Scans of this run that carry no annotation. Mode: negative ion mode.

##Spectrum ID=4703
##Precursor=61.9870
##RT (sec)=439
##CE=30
│ m/z │ Rel. Int. │
│ 61.9870 │ 999 │

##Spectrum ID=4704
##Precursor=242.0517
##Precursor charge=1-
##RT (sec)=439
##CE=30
│ m/z │ Rel. Int. │
│ 61.9871 │ 999 │

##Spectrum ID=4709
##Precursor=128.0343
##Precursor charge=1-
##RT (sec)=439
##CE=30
│ m/z │ Rel. Int. │
│ 82.0287 │ 16 │
│ 128.0343 │ 999 │

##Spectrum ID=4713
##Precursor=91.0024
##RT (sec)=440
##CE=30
│ m/z │ Rel. Int. │
│ 50.9903 │ 999 │
│ 52.9834 │ 842 │
│ 59.0305 │ 783 │
│ 59.0915 │ 950 │
│ 61.0159 │ 846 │
│ 67.9015 │ 910 │
│ 67.9212 │ 951 │
│ 76.9601 │ 964 │
│ 77.1054 │ 852 │
│ 80.9367 │ 969 │
│ 81.0208 │ 936 │

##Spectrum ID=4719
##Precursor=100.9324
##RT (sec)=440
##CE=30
│ m/z │ Rel. Int. │
│ 55.0176 │ 195 │
│ 59.0125 │ 83 │
│ 73.0281 │ 73 │
│ 100.9323 │ 999 │

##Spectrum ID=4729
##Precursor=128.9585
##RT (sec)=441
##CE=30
│ m/z │ Rel. Int. │
│ 55.6849 │ 557 │
│ 57.0334 │ 891 │
│ 57.7750 │ 502 │
│ 61.5617 │ 544 │
│ 62.2300 │ 518 │
│ 67.0177 │ 999 │
│ 71.5813 │ 464 │
│ 75.5898 │ 489 │
│ 91.8400 │ 563 │
│ 93.7805 │ 563 │
│ 113.6102 │ 582 │

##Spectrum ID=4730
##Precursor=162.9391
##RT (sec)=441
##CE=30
│ m/z │ Rel. Int. │
│ 61.9871 │ 999 │

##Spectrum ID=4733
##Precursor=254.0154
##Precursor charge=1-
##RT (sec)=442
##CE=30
│ m/z │ Rel. Int. │
│ 61.9870 │ 999 │

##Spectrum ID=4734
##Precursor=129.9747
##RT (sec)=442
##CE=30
│ m/z │ Rel. Int. │
│ 61.9871 │ 999 │

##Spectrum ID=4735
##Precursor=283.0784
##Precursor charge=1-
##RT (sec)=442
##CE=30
│ m/z │ Rel. Int. │
│ 61.9870 │ 999 │

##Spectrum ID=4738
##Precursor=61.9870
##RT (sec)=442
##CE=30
│ m/z │ Rel. Int. │
│ 61.9870 │ 999 │

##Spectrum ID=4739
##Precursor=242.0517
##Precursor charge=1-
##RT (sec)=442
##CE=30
│ m/z │ Rel. Int. │
│ 61.9871 │ 999 │

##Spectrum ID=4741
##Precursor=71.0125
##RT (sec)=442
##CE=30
│ m/z │ Rel. Int. │
│ 53.0020 │ 37 │
│ 71.0125 │ 999 │

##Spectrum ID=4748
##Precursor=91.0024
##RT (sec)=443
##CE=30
│ m/z │ Rel. Int. │
│ 53.6059 │ 999 │

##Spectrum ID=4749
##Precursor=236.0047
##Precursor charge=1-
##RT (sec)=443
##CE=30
│ m/z │ Rel. Int. │
│ 61.9870 │ 999 │
│ 142.9978 │ 107 │

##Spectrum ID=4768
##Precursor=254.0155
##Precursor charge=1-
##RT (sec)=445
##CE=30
│ m/z │ Rel. Int. │
│ 61.9871 │ 999 │

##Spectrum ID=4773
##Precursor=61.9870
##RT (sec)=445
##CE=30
│ m/z │ Rel. Int. │
│ 61.9870 │ 999 │

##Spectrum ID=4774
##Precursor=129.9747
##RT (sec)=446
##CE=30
│ m/z │ Rel. Int. │
│ 61.9870 │ 999 │

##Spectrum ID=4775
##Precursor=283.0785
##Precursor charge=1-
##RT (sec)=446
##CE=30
│ m/z │ Rel. Int. │
│ 61.9871 │ 999 │

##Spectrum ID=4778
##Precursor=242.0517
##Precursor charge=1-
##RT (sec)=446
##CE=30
│ m/z │ Rel. Int. │
│ 61.9870 │ 999 │

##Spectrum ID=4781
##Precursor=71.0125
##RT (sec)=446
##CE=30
│ m/z │ Rel. Int. │
│ 52.6548 │ 36 │
│ 53.0020 │ 62 │
│ 71.0125 │ 999 │

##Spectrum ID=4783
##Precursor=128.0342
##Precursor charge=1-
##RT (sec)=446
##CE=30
│ m/z │ Rel. Int. │
│ 128.0342 │ 999 │

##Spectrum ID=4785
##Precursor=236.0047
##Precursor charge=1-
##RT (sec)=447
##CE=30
│ m/z │ Rel. Int. │
│ 61.9870 │ 999 │
│ 142.9976 │ 100 │

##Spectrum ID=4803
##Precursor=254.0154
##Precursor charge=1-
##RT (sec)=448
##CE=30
│ m/z │ Rel. Int. │
│ 61.9870 │ 999 │

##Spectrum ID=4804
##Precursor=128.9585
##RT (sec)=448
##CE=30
│ m/z │ Rel. Int. │
│ 57.0333 │ 813 │
│ 67.0177 │ 999 │

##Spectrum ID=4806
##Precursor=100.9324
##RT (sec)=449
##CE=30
│ m/z │ Rel. Int. │
│ 55.0176 │ 166 │
│ 59.0125 │ 63 │
│ 73.0284 │ 201 │
│ 100.9325 │ 999 │

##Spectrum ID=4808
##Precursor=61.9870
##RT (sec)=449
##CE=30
│ m/z │ Rel. Int. │
│ 61.9870 │ 999 │

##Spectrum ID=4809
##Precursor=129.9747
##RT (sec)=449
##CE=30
│ m/z │ Rel. Int. │
│ 61.9871 │ 999 │

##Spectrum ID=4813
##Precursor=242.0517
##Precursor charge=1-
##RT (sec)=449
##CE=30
│ m/z │ Rel. Int. │
│ 61.9871 │ 999 │

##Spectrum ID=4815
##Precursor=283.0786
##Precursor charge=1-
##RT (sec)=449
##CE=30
│ m/z │ Rel. Int. │
│ 61.9870 │ 999 │

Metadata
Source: Arabidopsis thaliana
Mass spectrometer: Thermo Q Exactive HF hybrid Orbitrap
Preparation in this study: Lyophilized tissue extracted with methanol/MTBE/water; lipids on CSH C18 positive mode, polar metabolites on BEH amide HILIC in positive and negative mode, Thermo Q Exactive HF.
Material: plant tissue
Method: HILIC amide, negative mode
Title: Arabidopsis Nit1 knockout metabolomics
